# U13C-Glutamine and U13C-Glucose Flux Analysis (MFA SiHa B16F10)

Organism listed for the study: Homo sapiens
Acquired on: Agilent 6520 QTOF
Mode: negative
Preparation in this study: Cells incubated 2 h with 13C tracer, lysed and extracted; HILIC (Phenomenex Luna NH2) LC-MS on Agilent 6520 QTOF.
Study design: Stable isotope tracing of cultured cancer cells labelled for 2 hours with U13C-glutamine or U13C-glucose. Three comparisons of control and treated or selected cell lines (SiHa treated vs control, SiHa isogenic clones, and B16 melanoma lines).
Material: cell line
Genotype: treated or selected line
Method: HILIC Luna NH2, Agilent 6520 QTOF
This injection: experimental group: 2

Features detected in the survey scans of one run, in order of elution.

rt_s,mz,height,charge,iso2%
944,257.925,1.3e3,-,-
944,187.099,1.2e3,-,-
945,134.064,3.0e3,-,-
945,473.287,1.2e3,-,-
946,163.053,3.0e3,-,-
946,165.059,2.1e3,-,-
946,156.031,1.6e3,-,-
946,208.072,1.3e3,-,-
946,89.044,1.0e3,-,-
947,114.021,3.0e3,-,-
948,112.041,1.5e3,-,-
948,158.038,1.3e3,-,-
948,255.236,1.1e3,-,-
948,272.095,1.0e3,-,-
949,192.019,1.9e3,-,-
950,285.101,1.8e3,-,-
950,344.026,1.3e3,-,-
950,208.030,1.2e3,-,-
950,405.158,1.2e3,-,-
950,196.024,1.0e3,-,-
951,232.012,3.1e3,-,-
951,176.933,2.2e3,-,-
951,271.101,2.1e3,-,-
951,270.881,2.0e3,-,-
951,327.999,1.3e3,-,-
951,232.059,1.2e3,-,-
952,115.049,2.4e3,-,-
952,122.027,2.0e3,-,-
952,157.122,1.0e3,-,-
953,78.961,2.0e3,-,-
953,96.971,2.0e3,-,-
953,690.084,1.9e3,1,27
953,259.919,1.1e3,-,-
954,673.118,2.7e3,-,-
954,147.030,1.6e3,-,-
954,73.027,1.3e3,-,-
954,120.982,1.0e3,-,-
955,550.088,2.2e3,-,-
955,254.961,1.7e3,-,-
955,433.292,1.5e3,-,-
955,138.994,1.5e3,-,-
955,695.100,1.4e3,-,-
955,208.027,1.2e3,-,-
955,253.020,1.2e3,-,-
955,667.098,1.1e3,-,-
955,672.115,1.1e3,-,-
957,706.017,1.3e3,-,-
957,270.933,1.1e3,-,-
958,211.078,1.3e3,-,-
958,670.108,1.3e3,-,-
958,254.905,1.3e3,-,-
958,185.084,1.3e3,-,-
958,168.974,1.1e3,-,-
959,116.010,2.6e3,-,-
959,338.897,1.8e3,-,-
959,73.024,1.4e3,-,-
959,214.916,1.3e3,-,-
960,71.016,2.2e3,-,-
960,192.068,1.6e3,-,-
960,74.026,1.4e3,-,-
960,638.086,1.2e3,-,-
961,628.055,2.5e3,1,-
961,1001.920,2.3e3,-,-
961,120.035,1.5e3,-,-
961,563.071,1.3e3,-,-
961,691.977,1.2e3,-,-
961,652.052,1.2e3,-,-
962,305.545,2.8e3,-,-
962,628.058,2.3e3,1,-
962,318.977,1.9e3,1,-
962,433.297,1.7e3,-,-
962,640.101,1.6e3,-,-
962,652.056,1.2e3,-,-
962,657.071,1.2e3,-,-
962,307.551,1.2e3,-,-
963,634.075,2.7e3,-,-
963,138.985,2.5e3,-,-
963,302.535,2.4e3,-,-
963,315.971,2.3e3,-,-
963,254.966,1.7e3,-,-
963,193.054,1.5e3,-,-
963,392.947,1.1e3,-,-
964,636.082,2.2e3,1,-
964,639.092,2.1e3,-,-
964,641.099,1.9e3,1,-
964,208.073,1.3e3,-,-
965,633.072,2.9e3,-,-
965,241.002,2.7e3,-,-
965,306.550,2.2e3,-,-
965,285.041,2.2e3,-,-
965,651.051,1.4e3,-,-
965,644.036,1.3e3,-,-
965,656.066,1.2e3,-,-
965,309.558,1.1e3,-,-
965,658.072,1.1e3,1,-
965,304.536,9.8e2,-,-
966,235.993,2.6e3,-,-
966,308.556,1.7e3,-,-
966,137.937,1.4e3,-,-
966,461.289,1.2e3,-,-
966,563.064,1.1e3,-,-
966,459.304,1.0e3,-,-
967,635.080,2.2e3,-,-
967,257.927,1.5e3,-,-
967,594.054,1.3e3,-,-
967,287.040,1.2e3,-,-
967,272.093,1.2e3,-,-
967,464.056,1.2e3,-,-
967,395.951,1.2e3,-,-
967,632.066,1.1e3,-,-
967,318.149,9.9e2,-,-
968,568.064,3.0e3,-,-
968,285.037,2.8e3,-,-
968,565.051,1.9e3,1,-
968,285.098,1.9e3,-,-
968,650.048,1.8e3,-,-
968,655.063,1.7e3,-,-
968,214.915,1.5e3,-,-
968,595.056,1.4e3,-,-
968,313.974,1.2e3,-,-
968,192.072,1.2e3,-,-
969,428.092,2.2e3,-,-
969,599.070,2.2e3,-,-
969,600.073,1.9e3,1,-
969,649.046,1.7e3,-,-
969,193.053,1.7e3,-,-
970,429.092,2.1e3,-,-
970,567.058,1.5e3,-,-
970,533.078,1.5e3,-,-
970,447.061,1.3e3,1,58
970,318.888,1.3e3,-,-
970,528.064,1.2e3,-,-
970,283.265,1.2e3,-,-
970,592.047,1.0e3,-,-
971,593.049,3.1e3,-,-
971,287.540,2.5e3,-,-
971,597.063,1.8e3,-,-
971,255.234,1.7e3,-,-
971,288.043,1.6e3,-,-
971,784.150,1.5e3,-,-
971,430.092,1.4e3,-,-
971,353.057,1.4e3,-,-
971,288.540,1.2e3,-,-
971,130.050,1.2e3,-,-
972,171.066,1.8e3,-,-
972,254.962,1.8e3,-,-
972,326.965,1.7e3,-,-
972,146.043,1.4e3,-,-
972,596.062,1.2e3,-,-
972,304.058,1.1e3,-,-
972,601.072,1.0e3,-,-
973,569.067,2.9e3,-,-
973,171.007,2.6e3,-,-
973,428.088,2.5e3,-,-
973,565.047,1.8e3,-,-
973,233.046,1.5e3,-,-
973,334.093,1.3e3,-,-
973,288.544,1.1e3,-,-
974,312.897,1.6e3,-,-
974,404.041,1.5e3,-,-
974,330.992,1.2e3,-,-
975,234.029,1.1e3,-,-
976,287.538,1.7e3,2,-
976,260.919,1.1e3,-,-
976,272.884,1.1e3,-,-
977,253.913,2.4e3,-,-
977,289.953,1.7e3,-,-
977,414.869,1.5e3,-,-
977,295.053,1.1e3,-,-
977,296.920,9.8e2,-,-
978,350.839,2.7e3,-,-
978,134.918,1.7e3,-,-
978,308.881,1.6e3,-,-
978,291.021,1.3e3,-,-
978,150.936,1.3e3,-,-
979,404.044,1.7e3,-,-
979,216.914,1.3e3,-,-
979,406.047,1.1e3,-,-
980,118.943,2.9e3,-,-
980,290.870,2.9e3,-,-
980,426.882,2.0e3,-,-
981,174.050,2.7e3,-,-
981,270.931,2.6e3,-,-
981,255.233,1.4e3,-,-
981,475.302,1.3e3,-,-
981,408.870,1.2e3,-,-
982,259.021,2.1e3,-,-
982,365.930,1.7e3,-,-
982,188.962,1.6e3,-,-
982,192.957,1.4e3,-,-
983,296.058,2.7e3,-,-
983,343.018,1.7e3,-,-
983,311.089,1.4e3,-,-
983,350.897,1.3e3,-,-
983,326.962,1.0e3,-,-
983,260.915,9.9e2,-,-
984,266.938,1.7e3,-,-
984,271.097,1.7e3,-,-
985,444.912,2.4e3,-,-
985,266.941,1.8e3,-,-
985,264.024,1.7e3,-,-
985,439.876,1.5e3,-,-
985,236.912,1.1e3,-,-
986,338.063,1.9e3,-,-
987,340.930,1.5e3,-,-
987,340.984,1.1e3,-,-
988,420.997,1.7e3,-,-
988,260.919,1.2e3,-,-
989,328.048,3.2e3,-,-
989,356.048,2.5e3,-,-
989,271.099,1.7e3,-,-
990,386.033,2.6e3,-,-
990,323.028,1.8e3,-,-
990,318.887,1.8e3,-,-
990,275.103,1.7e3,-,-
990,311.902,1.5e3,-,-
990,329.054,1.3e3,-,-
990,304.165,9.9e2,-,-
991,176.931,2.1e3,-,-
991,253.024,1.8e3,-,-
991,233.042,1.6e3,-,-
991,330.054,1.4e3,-,-
991,88.989,1.3e3,-,-
992,272.091,1.8e3,-,-
992,358.058,9.8e2,-,-
993,351.074,2.9e3,-,-
993,192.068,1.3e3,-,-
993,358.883,1.1e3,-,-
993,390.831,1.1e3,-,-
994,165.020,2.9e3,-,-
994,380.907,1.6e3,-,-
994,145.015,1.5e3,-,-
994,150.940,1.4e3,-,-
994,147.024,1.3e3,-,-
994,327.051,1.0e3,-,-
995,193.055,1.6e3,-,-
995,211.078,1.2e3,-,-
995,122.969,1.0e3,-,-
996,247.051,1.3e3,-,-
996,535.807,1.1e3,-,-
996,325.030,1.1e3,-,-
997,174.056,2.4e3,-,-
997,196.908,1.8e3,-,-
997,155.061,1.3e3,-,-
998,254.905,1.7e3,-,-
998,432.264,1.5e3,-,-
998,147.021,1.3e3,-,-
998,204.913,1.2e3,-,-
998,358.880,1.1e3,-,-
998,315.854,1.1e3,-,-
999,233.042,1.6e3,-,-
999,312.850,1.6e3,-,-
999,162.893,1.5e3,-,-
1000,238.872,2.5e3,-,-
1000,237.870,2.3e3,-,-
1000,316.854,1.4e3,-,-
1001,237.872,2.3e3,-,-
1001,514.948,1.2e3,-,-
1001,261.128,1.1e3,-,-
1002,242.873,1.6e3,-,-
1002,587.309,1.5e3,-,-
1002,239.870,1.4e3,-,-
1002,361.190,1.0e3,-,-
1003,240.871,3.0e3,-,-
1003,288.917,2.0e3,-,-
1003,192.953,1.1e3,-,-
1004,176.929,2.2e3,-,-
1004,449.286,2.0e3,1,-
1004,236.872,1.8e3,-,-
1004,364.888,1.6e3,-,-
1004,475.301,1.5e3,-,-
1004,806.993,1.2e3,-,-
1004,330.998,1.1e3,-,-
1004,188.903,1.1e3,-,-
1004,261.124,9.8e2,-,-
1005,254.960,1.6e3,-,-
1005,318.149,1.1e3,-,-
1007,430.836,1.7e3,-,-
1008,265.148,2.1e3,-,-
1008,196.904,1.6e3,-,-
1008,260.920,1.2e3,-,-
1008,450.281,9.9e2,-,-
1009,635.132,1.6e3,-,-
1009,649.102,1.4e3,1,-
1009,308.581,1.0e3,-,-
1009,637.143,9.8e2,-,-
1010,146.032,1.2e3,-,-
1010,353.860,1.2e3,-,-
1010,304.061,1.1e3,-,-
1010,340.058,1.1e3,-,-
1011,618.165,2.5e3,-,-
1011,195.034,2.5e3,-,-
1011,306.575,2.3e3,-,-
1011,177.031,1.6e3,-,-
1011,338.049,1.6e3,-,-
1011,633.129,1.4e3,-,-
1011,459.307,1.2e3,-,-
1011,259.023,1.1e3,-,-
1011,653.111,1.0e3,-,-
1012,265.036,3.0e3,-,-
1012,450.188,1.8e3,-,-
1012,318.884,1.6e3,-,-
1012,651.106,1.5e3,-,-
1012,991.503,1.2e3,-,-
1012,345.018,1.0e3,-,-
1012,356.992,1.0e3,-,-
1013,272.091,2.7e3,-,-
1013,311.093,2.5e3,-,-
1013,573.114,2.0e3,-,-
1013,373.031,1.8e3,-,-
1013,307.577,1.8e3,-,-
1013,633.124,1.5e3,1,-
1013,354.046,1.2e3,-,-
1013,637.136,1.2e3,-,-
1013,991.488,1.0e3,-,-
1013,330.995,9.9e2,-,-
1014,311.903,1.8e3,-,-
1014,441.874,1.2e3,-,-
1015,212.913,1.9e3,-,-
1015,305.570,1.5e3,-,-
1015,652.108,1.2e3,-,-
1015,328.613,1.1e3,-,-
1016,306.573,2.2e3,-,-
1016,318.890,1.6e3,-,-
1016,374.031,1.6e3,-,-
1017,500.839,1.6e3,-,-
1017,520.846,1.2e3,-,-
1017,619.168,1.1e3,-,-
1017,340.984,1.1e3,-,-
1017,274.093,9.9e2,-,-
1018,296.879,1.7e3,-,-
1018,339.894,1.5e3,-,-
1018,457.831,1.4e3,-,-
1019,536.805,1.4e3,1,-
1019,216.920,1.4e3,-,-
1019,519.849,1.3e3,-,-
1019,514.945,1.3e3,-,-
1019,442.869,1.2e3,-,-
1019,348.910,1.1e3,-,-
1019,118.954,1.0e3,-,-
1020,196.917,2.6e3,-,-
1020,78.960,2.4e3,-,-
1020,392.855,1.7e3,-,-
1020,580.811,1.3e3,-,-
1020,273.883,1.2e3,-,-
1021,394.839,1.6e3,-,-
1021,373.857,1.4e3,-,-
1021,475.303,1.2e3,-,-
1021,579.815,1.2e3,-,-
1021,316.869,1.1e3,-,-
1022,408.878,3.2e3,-,-
1022,416.867,2.9e3,-,-
1022,256.896,2.3e3,-,-
1022,264.011,2.2e3,-,-
1022,432.826,2.1e3,1,-
1022,334.873,1.9e3,-,-
1022,468.843,1.5e3,-,-
1022,486.858,1.4e3,-,-
1022,285.098,1.4e3,-,-
1022,278.918,1.2e3,-,-
1022,394.844,1.2e3,-,-
1022,478.829,1.1e3,-,-
1023,176.939,2.6e3,-,-
1023,291.031,2.4e3,-,-
1023,175.949,2.3e3,-,-
1023,253.924,2.0e3,-,-
1023,260.915,1.6e3,-,-
1023,216.924,1.6e3,-,-
1023,399.860,1.4e3,-,-
1023,276.878,1.1e3,-,-
1023,318.145,1.1e3,-,-
1024,450.830,1.5e3,1,-
1025,354.850,1.9e3,-,-
1025,477.834,1.4e3,-,-
1025,330.988,1.2e3,-,-
1025,458.828,1.2e3,-,-
1025,460.171,1.0e3,-,-
1026,295.884,1.7e3,-,-
1026,128.035,1.4e3,-,-
1027,264.008,1.8e3,-,-
1027,198.956,1.1e3,-,-
1028,577.816,9.9e2,-,-
1030,430.833,1.7e3,-,-
1030,291.033,1.3e3,-,-
1030,376.849,1.2e3,-,-
1031,214.920,2.5e3,-,-
1031,410.815,1.2e3,-,-
1031,228.078,1.1e3,-,-
1032,495.116,1.0e3,-,-
1033,261.127,1.1e3,-,-
1033,394.851,1.0e3,-,-
1034,272.095,1.7e3,-,-
1034,275.882,1.1e3,-,-
1034,249.063,1.1e3,-,-
1035,197.906,1.3e3,-,-
1035,251.074,1.1e3,-,-
1036,351.859,2.4e3,-,-
1036,317.100,1.0e3,-,-
1037,261.072,3.1e3,-,-
1037,310.986,1.4e3,-,-
